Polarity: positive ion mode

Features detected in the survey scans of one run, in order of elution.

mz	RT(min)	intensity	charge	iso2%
121.068	1.67	1.6e1	-	-
158.967	1.68	4.2e1	-	-
381.078	1.69	1.1e1	-	-
322.594	1.70	3.6e1	-	-
128.956	1.70	1.5e1	-	-
524.207	1.71	9.1e0	-	-
114.984	1.72	8.1e0	-	-
292.024	1.72	7.1e0	-	-
113.966	1.73	2.8e1	-	-
143.032	1.73	6.1e0	-	-
643.172	1.73	3.1e1	-	-
229.153	1.73	6.1e0	-	-
118.944	1.74	1.1e1	-	-
155.012	1.76	1.6e1	-	-
102.101	1.76	1.4e1	-	-
139.960	1.78	7.1e0	-	-
159.969	1.78	9.1e0	-	-
172.067	1.79	9.1e0	-	-
145.937	1.80	1.2e1	-	-
185.998	1.80	5.1e0	-	-
348.069	1.81	1.4e1	-	-
186.963	1.81	1.3e1	-	-
330.072	1.82	2.9e1	-	-
201.015	1.83	9.1e0	-	-
344.007	1.84	1.6e1	-	-
102.093	1.84	1.4e1	-	-
111.018	1.84	7.1e0	-	-
229.161	1.86	3.9e1	-	-
275.571	1.87	2.7e1	-	-
667.090	1.87	2.6e1	-	-
524.211	1.87	2.4e1	-	-
308.587	1.87	2.4e1	-	-
539.144	1.87	1.2e1	-	-
396.044	1.87	7.0e0	-	-
119.052	1.88	2.7e1	-	-
281.054	1.88	5.7e0	-	-
115.961	1.89	8.1e0	-	-
113.968	1.89	3.9e1	-	-
275.021	1.89	1.9e1	-	-
102.095	1.90	1.9e1	-	-
143.116	1.90	8.1e0	-	-
241.158	1.91	2.8e1	-	-
170.049	1.92	3.6e1	-	-
381.083	1.92	7.1e0	-	-
158.963	1.93	3.4e1	-	-
205.039	1.93	2.3e1	-	-
159.031	1.93	1.5e1	-	-
169.016	1.94	2.1e1	-	-
143.962	1.94	1.1e1	-	-
322.083	1.94	1.0e1	-	-
145.933	1.95	7.2e0	-	-
121.069	1.96	1.9e1	-	-
237.091	1.98	1.1e1	-	-
117.939	1.98	7.1e0	-	-
145.964	1.99	1.0e1	-	-
158.009	2.00	1.2e1	-	-
671.188	2.00	5.1e0	-	-
186.961	2.01	1.1e1	-	-
114.971	2.01	8.2e0	-	-
169.014	2.01	7.1e0	-	-
142.964	2.02	7.1e0	-	-
128.955	2.03	2.3e1	-	-
116.075	2.04	1.8e1	-	-
115.971	2.05	8.2e0	-	-
127.041	2.05	7.1e0	-	-
145.053	2.05	7.1e0	-	-
322.088	2.06	1.0e1	-	-
186.088	2.06	1.1e1	-	-
241.158	2.07	2.0e1	-	-
136.076	2.08	1.2e1	-	-
143.125	2.08	1.0e1	-	-
145.939	2.08	9.1e0	-	-
113.969	2.12	5.0e1	-	-
102.095	2.12	2.0e1	-	-
182.988	2.13	7.4e0	-	-
306.038	2.14	1.8e1	-	-
484.126	2.14	7.1e0	-	-
307.582	2.16	8.1e0	-	-
132.103	2.17	6.1e0	-	-
127.040	2.17	6.1e0	-	-
128.957	2.18	2.7e1	-	-
111.026	2.18	1.1e1	-	-
130.970	2.19	2.7e1	-	-
481.114	2.19	2.6e1	-	-
100.508	2.19	1.0e1	-	-
262.151	2.19	6.1e0	-	-
203.079	2.20	1.3e1	-	-
299.098	2.22	6.1e0	-	-
110.021	2.23	6.1e0	-	-
158.013	2.24	1.1e1	-	-
115.965	2.24	7.1e0	-	-
201.006	2.25	6.1e0	-	-
127.037	2.26	6.1e0	-	-
128.956	2.27	2.4e1	-	-
296.135	2.27	1.3e1	-	-
185.993	2.27	1.1e1	-	-
151.099	2.27	1.0e1	-	-
112.020	2.27	5.1e0	-	-
239.111	2.27	1.1e1	-	-
206.109	2.27	1.0e1	-	-
